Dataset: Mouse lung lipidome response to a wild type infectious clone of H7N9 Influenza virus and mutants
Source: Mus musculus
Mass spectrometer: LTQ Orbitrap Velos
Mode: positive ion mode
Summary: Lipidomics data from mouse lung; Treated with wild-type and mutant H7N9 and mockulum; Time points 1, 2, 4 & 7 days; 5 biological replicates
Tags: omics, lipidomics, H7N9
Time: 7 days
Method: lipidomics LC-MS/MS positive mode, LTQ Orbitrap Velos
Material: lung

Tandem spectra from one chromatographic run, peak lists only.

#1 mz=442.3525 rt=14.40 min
123.0617 : 8, 125.1289 : 8, 144.9738 : 48, 151.0855 : 7, 221.1698 : 35, 239.1960 : 100, 245.1796 : 30, 263.2114 : 23, 271.1956 : 16, 281.3198 : 8, 365.3405 : 13, 383.2937 : 82, 397.2958 : 48, 424.2615 : 9

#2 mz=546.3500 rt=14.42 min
184.0311 : 75, 185.0051 : 30, 185.9978 : 19, 361.3689 : 4, 501.3493 : 6, 527.4108 : 5, 528.3890 : 100, 529.4056 : 57

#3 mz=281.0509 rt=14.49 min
137.1334 : 5, 141.0858 : 4, 207.1328 : 4, 221.1122 : 7, 223.1261 : 6, 235.1540 : 13, 245.1697 : 24, 263.2598 : 100, 264.2707 : 9

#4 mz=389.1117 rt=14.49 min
137.9885 : 39, 185.1803 : 37, 226.0831 : 38, 298.9519 : 38, 326.8157 : 51, 333.0884 : 100, 333.1377 : 99, 355.0380 : 38, 380.1670 : 43

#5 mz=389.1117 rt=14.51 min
149.0298 : 14, 279.2144 : 16, 291.1292 : 10, 297.1869 : 36, 326.2000 : 23, 329.0680 : 11, 331.1433 : 12, 332.1616 : 10, 333.1723 : 100, 343.3007 : 17, 344.2522 : 50, 345.2016 : 10, 353.2756 : 15, 371.2319 : 87

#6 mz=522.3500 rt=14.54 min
104.1069 : 5, 184.0732 : 100, 185.0769 : 37, 186.0776 : 26

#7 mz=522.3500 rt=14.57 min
184.0018 : 90, 184.9705 : 40, 185.9791 : 25, 503.3638 : 36, 504.3440 : 100

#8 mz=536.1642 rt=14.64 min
147.0655 : 7, 149.0449 : 66, 167.0554 : 13, 184.0732 : 54, 221.0842 : 13, 223.0634 : 8, 225.0428 : 8, 281.0512 : 83, 299.0618 : 100, 326.9654 : 9, 341.0177 : 10, 344.9764 : 34, 359.0287 : 12, 415.0369 : 18

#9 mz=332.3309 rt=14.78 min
119.0541 : 67, 169.1187 : 6, 212.2039 : 100, 214.2224 : 7, 269.2157 : 12, 287.0391 : 22, 290.2665 : 16, 314.1505 : 13, 315.1273 : 16

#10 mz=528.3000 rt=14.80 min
385.3090 : 8, 386.2700 : 9, 387.2961 : 37, 510.3195 : 100

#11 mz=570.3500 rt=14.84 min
104.1071 : 35, 105.1104 : 11, 184.0732 : 100, 185.0769 : 22, 186.0776 : 13, 509.2033 : 11, 552.3352 : 7, 570.3448 : 9

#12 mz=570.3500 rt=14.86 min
184.0067 : 29, 509.2376 : 16, 552.3856 : 100, 553.4175 : 12

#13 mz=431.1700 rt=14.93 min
208.9209 : 10, 215.0692 : 10, 241.0999 : 9, 271.1927 : 29, 279.1519 : 12, 311.3301 : 9, 318.9923 : 52, 320.8922 : 89, 335.1690 : 89, 342.9846 : 16, 353.2654 : 9, 368.2514 : 9, 375.1295 : 100, 413.2894 : 14

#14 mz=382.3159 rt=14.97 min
103.0515 : 100, 175.0593 : 56, 319.3209 : 4, 324.1818 : 4, 337.1499 : 32, 364.3341 : 23, 365.2984 : 6

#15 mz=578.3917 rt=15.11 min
184.1007 : 7, 449.1715 : 6, 477.3697 : 5, 479.4345 : 12, 515.4568 : 6, 519.3855 : 9, 520.4219 : 100, 522.0738 : 6, 530.3770 : 6, 533.4824 : 18, 542.2833 : 6, 547.9247 : 10, 560.4170 : 48, 561.4524 : 15

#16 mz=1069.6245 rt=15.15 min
542.4298 : 47, 543.3938 : 19, 544.4109 : 29, 564.4499 : 28, 567.5355 : 21, 720.0499 : 20, 948.5189 : 15, 981.8977 : 15, 984.5337 : 22, 1008.5278 : 100, 1009.5427 : 19, 1021.5691 : 20, 1026.0632 : 31, 1033.3187 : 14

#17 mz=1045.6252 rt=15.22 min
439.3635 : 45, 474.3996 : 39, 483.5125 : 34, 543.2924 : 96, 544.5769 : 34, 566.4663 : 34, 652.7607 : 29, 685.1623 : 39, 897.0240 : 37, 898.5294 : 31, 950.6923 : 39, 958.3002 : 32, 984.7897 : 33, 1028.3521 : 100

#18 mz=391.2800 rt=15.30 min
113.0663 : 31, 148.9298 : 100, 166.9801 : 20, 261.1805 : 21, 279.1039 : 98, 373.3187 : 6

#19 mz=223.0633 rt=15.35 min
177.0970 : 19, 205.1273 : 20, 206.9437 : 100

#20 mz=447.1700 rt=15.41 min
141.0850 : 11, 159.0623 : 4, 215.0703 : 9, 222.9884 : 12, 241.1201 : 7, 258.9525 : 14, 271.1478 : 17, 279.0478 : 20, 289.1145 : 18, 307.2009 : 5, 335.1261 : 100, 391.0701 : 84, 429.2738 : 7, 431.0636 : 23

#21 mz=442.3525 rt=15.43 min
145.0392 : 17, 221.1399 : 8, 239.2408 : 34, 242.1632 : 7, 245.1525 : 11, 263.2817 : 7, 270.1684 : 11, 271.1560 : 19, 365.3380 : 5, 379.3302 : 15, 383.2835 : 29, 397.2586 : 100, 424.3271 : 21, 425.3631 : 11

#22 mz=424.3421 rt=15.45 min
161.0882 : 4, 165.0952 : 4, 245.1698 : 16, 255.1216 : 4, 263.2086 : 10, 269.2022 : 5, 283.1873 : 6, 295.2355 : 5, 361.0480 : 5, 365.3543 : 10, 379.3400 : 6, 406.3143 : 8, 407.3668 : 5, 424.3443 : 100

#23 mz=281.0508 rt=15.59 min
123.1167 : 5, 139.1199 : 4, 149.1570 : 5, 179.1481 : 4, 193.1844 : 4, 207.0793 : 4, 211.1821 : 4, 221.0704 : 5, 235.2417 : 10, 245.2598 : 14, 262.2195 : 5, 263.1898 : 100

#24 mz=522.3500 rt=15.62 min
104.1071 : 55, 105.1104 : 17, 184.0732 : 100, 185.0769 : 38, 186.0776 : 23, 504.3352 : 15, 522.3455 : 51

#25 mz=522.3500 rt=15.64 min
184.0257 : 35, 185.0211 : 14, 186.0140 : 5, 503.3974 : 100, 504.3659 : 80

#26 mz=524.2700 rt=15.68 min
339.2838 : 7, 463.2515 : 100, 464.2580 : 9, 479.3210 : 4, 481.2646 : 94, 482.3324 : 7, 505.4148 : 13, 506.3436 : 31

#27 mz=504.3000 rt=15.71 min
361.3279 : 7, 362.2720 : 6, 363.2564 : 25, 443.2505 : 5, 444.2534 : 8, 445.2176 : 5, 459.2563 : 5, 486.3008 : 100, 487.2756 : 35

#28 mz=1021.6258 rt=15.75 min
472.4314 : 35, 522.0221 : 26, 527.5249 : 30, 747.4153 : 27, 813.3702 : 29, 835.9685 : 24, 838.7356 : 31, 881.8071 : 26, 934.7817 : 35, 939.4053 : 35, 960.5161 : 74, 961.7183 : 32, 1003.7247 : 100, 1004.4652 : 26

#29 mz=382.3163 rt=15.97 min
103.0868 : 100, 175.0427 : 55, 322.1338 : 4, 337.0754 : 29, 364.2331 : 28, 365.3203 : 9

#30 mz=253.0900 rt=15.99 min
147.0423 : 5, 169.1329 : 5, 177.0947 : 7, 181.1469 : 5, 183.0165 : 4, 193.1291 : 15, 195.0800 : 24, 197.1524 : 8, 207.1825 : 20, 210.9580 : 43, 217.1992 : 27, 225.1720 : 5, 235.1936 : 100, 236.0148 : 6

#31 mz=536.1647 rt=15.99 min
104.1070 : 10, 149.0448 : 71, 167.0553 : 14, 184.0732 : 27, 221.0842 : 13, 223.0632 : 9, 225.0428 : 8, 281.0512 : 84, 299.0618 : 100, 326.9656 : 10, 341.0180 : 10, 344.9761 : 37, 359.0284 : 14, 415.0366 : 19

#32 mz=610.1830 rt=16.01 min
149.0450 : 18, 184.0732 : 19, 221.0843 : 31, 239.0949 : 12, 266.9991 : 6, 281.0513 : 17, 285.0098 : 31, 299.0619 : 19, 344.9758 : 5, 355.0699 : 100, 400.9845 : 12, 415.0370 : 9, 418.9962 : 5

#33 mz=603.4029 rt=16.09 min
503.5584 : 12, 532.1484 : 10, 545.3870 : 100, 585.4358 : 9

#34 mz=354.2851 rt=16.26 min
103.0292 : 100, 175.0582 : 68, 309.2792 : 8, 336.3263 : 8, 337.2126 : 40

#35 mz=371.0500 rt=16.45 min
128.9451 : 15, 147.0479 : 18, 195.0005 : 25, 241.0554 : 23, 259.1061 : 74, 268.2655 : 10, 294.9987 : 9, 311.0890 : 14, 325.3962 : 7, 326.2793 : 6, 328.9835 : 100, 353.2584 : 23, 355.0448 : 32

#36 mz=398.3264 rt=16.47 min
199.1227 : 11, 227.1605 : 10, 237.2381 : 8, 271.2496 : 5, 299.1606 : 45, 335.3336 : 18, 339.2169 : 100, 340.2628 : 13, 352.3753 : 10, 353.3101 : 50, 380.2133 : 42, 381.2730 : 15, 384.1540 : 6, 398.3220 : 70

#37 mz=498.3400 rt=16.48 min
104.1069 : 5, 184.0731 : 100, 185.0767 : 41, 186.0774 : 29

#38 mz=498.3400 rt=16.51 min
183.9807 : 75, 184.9968 : 34, 186.0005 : 27, 478.3544 : 5, 479.3860 : 4, 480.3531 : 100, 481.3215 : 4

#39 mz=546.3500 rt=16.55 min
184.0071 : 100, 361.2468 : 5, 501.1801 : 8, 528.3399 : 93, 529.3643 : 15

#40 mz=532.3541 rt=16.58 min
319.1092 : 15, 375.1718 : 100, 431.2341 : 24

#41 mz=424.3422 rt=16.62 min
230.2727 : 17, 245.1937 : 15, 255.1202 : 5, 263.2724 : 10, 294.2476 : 4, 361.1687 : 12, 364.1676 : 5, 365.3051 : 10, 378.4514 : 6, 379.3417 : 24, 388.4720 : 5, 406.3208 : 22, 407.3499 : 100, 407.9815 : 4

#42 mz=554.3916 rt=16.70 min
183.9827 : 5, 283.9554 : 9, 327.2360 : 7, 413.3450 : 13, 491.4848 : 16, 494.2795 : 5, 495.2955 : 8, 496.3393 : 100, 498.2750 : 5, 509.3903 : 97, 536.3168 : 19, 537.4244 : 26

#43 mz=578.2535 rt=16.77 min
249.9177 : 8, 267.9190 : 16, 277.9816 : 4, 294.0622 : 13, 321.9649 : 100, 324.0153 : 6, 488.1956 : 10, 504.3169 : 5, 518.3928 : 15, 560.2502 : 73

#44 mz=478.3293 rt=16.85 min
337.3229 : 18, 419.3021 : 100, 460.3531 : 45

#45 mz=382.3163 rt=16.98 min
103.0266 : 100, 175.0451 : 66, 319.1482 : 6, 336.4115 : 7, 337.2560 : 35, 347.3599 : 5, 364.2690 : 26, 365.2538 : 6

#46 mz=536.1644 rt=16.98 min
147.0656 : 6, 149.0448 : 60, 167.0553 : 11, 221.0841 : 13, 223.0635 : 10, 239.0946 : 6, 281.0512 : 86, 299.0618 : 100, 326.9655 : 8, 341.0175 : 13, 344.9762 : 26, 359.0285 : 15, 415.0366 : 47

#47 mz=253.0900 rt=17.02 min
59.0670 : 19, 121.1180 : 4, 127.1371 : 5, 169.0627 : 5, 175.0581 : 6, 192.9424 : 13, 195.0155 : 27, 197.1097 : 6, 207.1739 : 16, 210.9770 : 42, 211.7949 : 6, 217.2091 : 18, 225.0525 : 7, 235.1649 : 100

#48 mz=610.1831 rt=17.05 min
149.0448 : 16, 184.0732 : 11, 221.0840 : 28, 239.0948 : 13, 266.9984 : 5, 281.0513 : 15, 285.0096 : 31, 299.0615 : 18, 344.9755 : 5, 355.0696 : 100, 400.9843 : 11, 415.0367 : 8, 418.9950 : 6

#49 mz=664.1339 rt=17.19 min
479.4094 : 32, 518.3944 : 17, 523.4009 : 20, 601.4100 : 15, 603.6901 : 15, 607.6273 : 45, 608.4724 : 100, 618.5694 : 28, 619.4130 : 20, 621.5739 : 23, 629.5826 : 26, 645.7421 : 83, 646.4755 : 84, 647.3889 : 82

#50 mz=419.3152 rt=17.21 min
127.0776 : 54, 149.0320 : 10, 265.2924 : 8, 275.1195 : 100, 293.0740 : 35, 331.3099 : 5, 361.2276 : 7, 374.4076 : 9, 383.3135 : 4, 401.3391 : 23, 402.2868 : 5

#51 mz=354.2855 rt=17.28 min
103.1012 : 100, 175.0565 : 72, 309.2180 : 7, 337.1942 : 35

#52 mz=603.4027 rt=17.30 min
518.3651 : 50, 545.3388 : 100, 585.5242 : 11

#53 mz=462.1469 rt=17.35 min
308.2565 : 7, 399.2224 : 10, 417.1874 : 10, 434.2289 : 6, 444.2227 : 38, 445.1263 : 100

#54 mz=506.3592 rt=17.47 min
104.0658 : 100, 184.0645 : 5, 365.3803 : 10, 443.2924 : 6, 446.2346 : 7, 461.2445 : 29, 471.2196 : 4, 488.2694 : 53, 489.2502 : 9

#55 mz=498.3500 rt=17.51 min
104.1070 : 52, 105.1103 : 16, 184.0730 : 100, 185.0768 : 40, 186.0775 : 28, 480.3345 : 11, 498.3446 : 24

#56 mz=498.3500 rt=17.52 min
104.0450 : 7, 183.9918 : 23, 184.9930 : 9, 185.9635 : 5, 479.3653 : 28, 480.3505 : 100

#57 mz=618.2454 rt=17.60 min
184.0508 : 8, 225.9551 : 94, 288.9152 : 8, 305.9619 : 34, 346.0625 : 20, 478.4429 : 100, 479.3975 : 8, 516.4207 : 10, 549.4275 : 15, 558.1484 : 8, 573.3318 : 19, 574.5178 : 20, 600.3123 : 84, 601.2616 : 21

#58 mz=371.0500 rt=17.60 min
116.9679 : 14, 195.0357 : 100, 268.9494 : 8, 310.9966 : 10, 329.0070 : 11, 371.0541 : 6

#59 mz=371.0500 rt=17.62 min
111.0370 : 5, 128.9841 : 23, 147.0730 : 15, 194.9939 : 15, 241.0305 : 35, 259.1241 : 100, 268.2623 : 8, 294.9911 : 10, 310.9271 : 9, 326.0109 : 8, 328.9627 : 73, 352.4132 : 9, 353.1835 : 26, 354.9525 : 43

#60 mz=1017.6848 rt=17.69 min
104.1071 : 18, 184.0733 : 100, 478.3293 : 5, 496.3394 : 24, 522.3550 : 5
